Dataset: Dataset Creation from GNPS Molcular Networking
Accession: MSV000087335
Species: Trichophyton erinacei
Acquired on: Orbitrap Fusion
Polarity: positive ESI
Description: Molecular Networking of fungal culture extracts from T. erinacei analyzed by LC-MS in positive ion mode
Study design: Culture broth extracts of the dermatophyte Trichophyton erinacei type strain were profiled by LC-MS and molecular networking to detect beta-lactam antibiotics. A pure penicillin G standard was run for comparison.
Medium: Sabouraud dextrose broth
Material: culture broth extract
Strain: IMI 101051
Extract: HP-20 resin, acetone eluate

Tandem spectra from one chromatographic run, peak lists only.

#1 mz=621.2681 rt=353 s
224.972 (12), 335.274 (14), 406.193 (15), 416.960 (11), 463.051 (11), 477.167 (19), 506.117 (26), 507.198 (28), 522.204 (16), 523.287 (13), 540.352 (11), 554.267 (22), 555.152 (23), 557.143 (36), 558.148 (11), 567.171 (14), 568.079 (11), 575.986 (21), 584.130 (27), 585.232 (41), 587.345 (11), 589.934 (18), 592.278 (33), 593.221 (44), 602.299 (80), 603.221 (100), 604.198 (29), 612.444 (63)

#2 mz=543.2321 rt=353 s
285.143 (26), 328.167 (5), 387.146 (10), 396.174 (13), 397.175 (6), 415.170 (14), 446.218 (13), 458.184 (11), 470.206 (14), 472.227 (25), 498.182 (28), 499.209 (7), 515.264 (100), 516.219 (27), 525.267 (97), 526.188 (27)

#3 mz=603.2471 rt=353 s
189.013 (4), 290.177 (9), 318.133 (14), 318.863 (6), 387.162 (59), 388.160 (13), 415.204 (100), 416.142 (27), 500.268 (6), 506.236 (26), 507.176 (14), 516.211 (4), 585.204 (6)

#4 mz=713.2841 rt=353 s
286.012 (12), 446.097 (11), 483.068 (11), 525.112 (14), 551.135 (15), 567.154 (15), 584.302 (14), 593.352 (16), 616.087 (11), 624.068 (16), 646.292 (18), 647.212 (18), 648.335 (12), 659.122 (13), 667.320 (11), 669.205 (15), 676.314 (96), 677.278 (42), 678.253 (14), 684.117 (17), 686.235 (19), 689.727 (15), 694.240 (44), 695.255 (100), 696.041 (35), 697.217 (11), 703.588 (12), 704.711 (11)

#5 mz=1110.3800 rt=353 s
495.112 (9), 576.266 (16), 633.228 (10), 690.305 (11), 746.320 (9), 785.300 (9), 786.291 (11), 803.339 (23), 804.373 (11), 819.415 (8), 825.203 (11), 843.291 (36), 856.340 (8), 859.257 (9), 872.309 (11), 882.306 (23), 883.318 (14), 900.327 (100), 901.315 (48), 956.315 (8), 995.310 (23), 1013.310 (31), 1014.312 (15), 1023.339 (8), 1082.378 (15), 1083.341 (8), 1092.368 (75), 1093.395 (35)

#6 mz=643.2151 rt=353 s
357.112 (10), 417.112 (10), 438.140 (14), 455.066 (12), 461.900 (15), 472.208 (18), 494.241 (11), 518.195 (14), 524.838 (10), 527.302 (14), 558.575 (25), 568.186 (18), 569.969 (10), 571.270 (17), 596.225 (15), 598.199 (17), 606.333 (36), 607.154 (20), 610.635 (17), 614.189 (39), 615.189 (17), 616.122 (27), 624.190 (93), 625.293 (100), 626.230 (80), 626.996 (11), 633.394 (21), 634.331 (48)

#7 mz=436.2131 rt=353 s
226.093 (9), 268.130 (6), 294.110 (4), 349.222 (4), 365.103 (6), 408.249 (100), 409.231 (28), 418.230 (11)

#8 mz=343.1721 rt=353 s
155.095 (16), 189.132 (9), 240.198 (37), 268.179 (100), 286.019 (4), 325.167 (6)

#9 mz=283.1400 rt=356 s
211.121 (21), 223.063 (10), 235.154 (15), 236.136 (5), 239.073 (100), 240.067 (18), 247.090 (20), 248.052 (4), 265.079 (22), 266.052 (6)

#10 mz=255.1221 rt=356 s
108.063 (6), 117.900 (7), 120.093 (6), 138.176 (10), 151.046 (10), 156.978 (12), 168.978 (18), 171.082 (88), 181.030 (17), 182.123 (7), 187.067 (25), 199.081 (43), 200.054 (16), 208.081 (8), 209.144 (70), 210.061 (32), 211.029 (12), 212.133 (31), 213.021 (16), 219.071 (10), 224.045 (8), 225.094 (53), 226.137 (34), 227.045 (40), 228.036 (20), 236.014 (28), 237.142 (100), 238.165 (36)

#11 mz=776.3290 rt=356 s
286.227 (14), 383.307 (14), 435.170 (12), 490.195 (15), 491.105 (11), 561.174 (14), 598.765 (8), 603.194 (13), 627.983 (10), 631.713 (16), 662.278 (16), 707.336 (20), 708.256 (10), 710.060 (20), 711.105 (20), 713.432 (13), 721.412 (12), 722.316 (18), 723.242 (10), 730.091 (15), 731.195 (11), 739.279 (25), 740.199 (60), 741.274 (15), 748.451 (10), 757.315 (46), 758.307 (100), 759.390 (54)

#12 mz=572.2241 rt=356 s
308.101 (13), 314.017 (15), 407.393 (24), 409.074 (13), 425.127 (15), 427.072 (13), 428.196 (29), 475.940 (13), 480.944 (27), 482.050 (30), 499.759 (22), 506.128 (25), 509.060 (14), 514.833 (18), 518.126 (14), 524.206 (13), 525.230 (24), 529.218 (48), 535.236 (29), 536.250 (49), 544.304 (28), 548.055 (43), 553.128 (86), 554.274 (100), 555.224 (82), 556.160 (14), 562.546 (27), 563.364 (13)

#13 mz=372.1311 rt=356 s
127.101 (5), 129.062 (5), 141.165 (4), 154.968 (26), 212.054 (6), 218.229 (19), 225.989 (47), 227.049 (4), 229.150 (5), 255.143 (17), 257.168 (5), 269.225 (8), 283.172 (100), 284.060 (17), 287.053 (6), 298.314 (5), 300.989 (6), 309.142 (8), 312.062 (4), 315.131 (8), 326.060 (4), 336.116 (7), 337.132 (6), 354.136 (57), 355.033 (9)

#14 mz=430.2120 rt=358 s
172.112 (7), 283.064 (5), 385.142 (11), 402.160 (100), 403.183 (21), 412.189 (25), 413.129 (10)

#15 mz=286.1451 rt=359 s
127.091 (35), 132.068 (13), 154.991 (100), 155.892 (11)

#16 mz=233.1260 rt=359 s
70.036 (38), 86.028 (5), 120.062 (17), 136.043 (56), 147.040 (8), 157.929 (4), 161.085 (9), 164.097 (18), 173.024 (19), 174.186 (5), 188.136 (100), 189.169 (8), 203.103 (31), 204.113 (15), 205.161 (31), 214.145 (5), 215.017 (12), 216.041 (13)

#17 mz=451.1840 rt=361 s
205.063 (6), 247.065 (4), 286.069 (5), 304.134 (19), 324.122 (19), 332.060 (29), 352.109 (46), 353.092 (6), 380.088 (6), 387.177 (13), 423.190 (100), 424.146 (18), 434.165 (11)

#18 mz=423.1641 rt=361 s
166.074 (15), 202.088 (29), 203.105 (5), 205.098 (5), 222.167 (26), 230.120 (5), 247.039 (7), 257.124 (11), 286.040 (4), 304.094 (11), 324.140 (38), 349.093 (100), 350.166 (17), 352.150 (60), 359.196 (53), 360.177 (5), 404.950 (9), 406.126 (33), 407.153 (10)

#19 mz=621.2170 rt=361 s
336.218 (12), 343.013 (10), 396.109 (7), 450.258 (12), 462.955 (8), 465.119 (7), 506.093 (8), 507.122 (17), 512.074 (7), 519.348 (12), 522.150 (18), 522.946 (13), 550.291 (8), 554.280 (14), 556.033 (15), 557.286 (26), 576.145 (9), 584.221 (27), 585.108 (19), 592.291 (9), 593.346 (9), 594.173 (7), 599.647 (9), 602.183 (100), 603.217 (83), 604.142 (46), 612.081 (26), 613.936 (8)

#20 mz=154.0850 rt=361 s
69.956 (100), 71.003 (9), 82.094 (11), 83.958 (10), 97.065 (10), 111.949 (6), 127.094 (91), 128.059 (8), 135.048 (7), 135.973 (15), 136.940 (6), 145.131 (16), 146.016 (10), 148.985 (20), 150.122 (9), 150.895 (8)

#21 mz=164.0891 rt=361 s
91.022 (8), 93.987 (4), 96.051 (11), 108.145 (65), 120.081 (22), 122.059 (27), 123.030 (6), 133.036 (4), 134.054 (6), 135.077 (44), 136.075 (100), 144.989 (23), 146.022 (95), 147.091 (19), 153.105 (6), 154.073 (5)

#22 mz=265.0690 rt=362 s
167.065 (11), 169.036 (6), 195.060 (5), 206.141 (48), 207.152 (7), 211.124 (7), 219.114 (47), 220.016 (18), 221.081 (10), 222.038 (23), 223.080 (22), 224.029 (7), 235.101 (17), 236.086 (26), 237.064 (100), 238.033 (13), 246.122 (11), 247.126 (31), 248.078 (4)

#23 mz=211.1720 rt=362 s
166.963 (17), 169.109 (51), 169.996 (29), 183.190 (4), 193.055 (100), 193.971 (35), 205.029 (45), 206.040 (45), 207.037 (14)

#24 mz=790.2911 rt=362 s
328.267 (11), 356.113 (14), 381.223 (20), 456.171 (79), 457.076 (12), 473.197 (28), 474.107 (7), 531.261 (23), 559.206 (17), 569.007 (13), 570.096 (13), 576.216 (7), 603.237 (22), 620.219 (8), 670.291 (16), 673.541 (9), 677.268 (9), 687.247 (11), 688.312 (17), 698.255 (18), 715.334 (76), 716.333 (21), 733.172 (27), 755.934 (18), 772.354 (51), 773.223 (100), 774.254 (64), 774.901 (8)

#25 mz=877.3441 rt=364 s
387.150 (6), 406.192 (6), 415.146 (6), 463.241 (15), 560.204 (6), 640.219 (5), 730.215 (31), 731.276 (8), 849.336 (100), 850.394 (33)

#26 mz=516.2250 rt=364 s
357.034 (15), 376.052 (21), 386.157 (21), 398.122 (15), 412.784 (20), 432.991 (32), 441.273 (69), 447.314 (16), 450.149 (15), 456.222 (16), 466.751 (15), 470.258 (31), 472.388 (19), 473.343 (13), 479.348 (28), 480.044 (20), 481.926 (21), 487.113 (21), 488.179 (29), 488.907 (19), 491.195 (59), 497.145 (81), 498.134 (100), 499.371 (34), 501.877 (13), 502.918 (33), 506.232 (74), 507.017 (47)

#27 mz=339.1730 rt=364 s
143.141 (7), 171.074 (16), 240.164 (58), 294.144 (45), 311.178 (100), 321.118 (19)

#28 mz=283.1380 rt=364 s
211.062 (20), 211.989 (4), 223.127 (10), 235.164 (15), 236.137 (5), 239.087 (100), 240.068 (18), 247.086 (19), 248.086 (4), 265.105 (22), 266.066 (5)

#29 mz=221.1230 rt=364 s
97.110 (9), 110.132 (20), 134.012 (4), 138.047 (7), 150.158 (6), 151.051 (7), 152.073 (6), 165.056 (14), 166.965 (5), 176.098 (5), 178.165 (23), 191.108 (13), 192.126 (9), 193.101 (20), 194.082 (18), 203.130 (21), 204.106 (28), 206.126 (100), 207.232 (15), 215.099 (5), 216.050 (13), 217.038 (11), 218.072 (22), 219.073 (17)

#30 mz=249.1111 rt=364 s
204.029 (5), 206.049 (6), 208.134 (5), 219.078 (16), 220.112 (15), 221.151 (100), 222.148 (17), 231.106 (5), 232.069 (6)
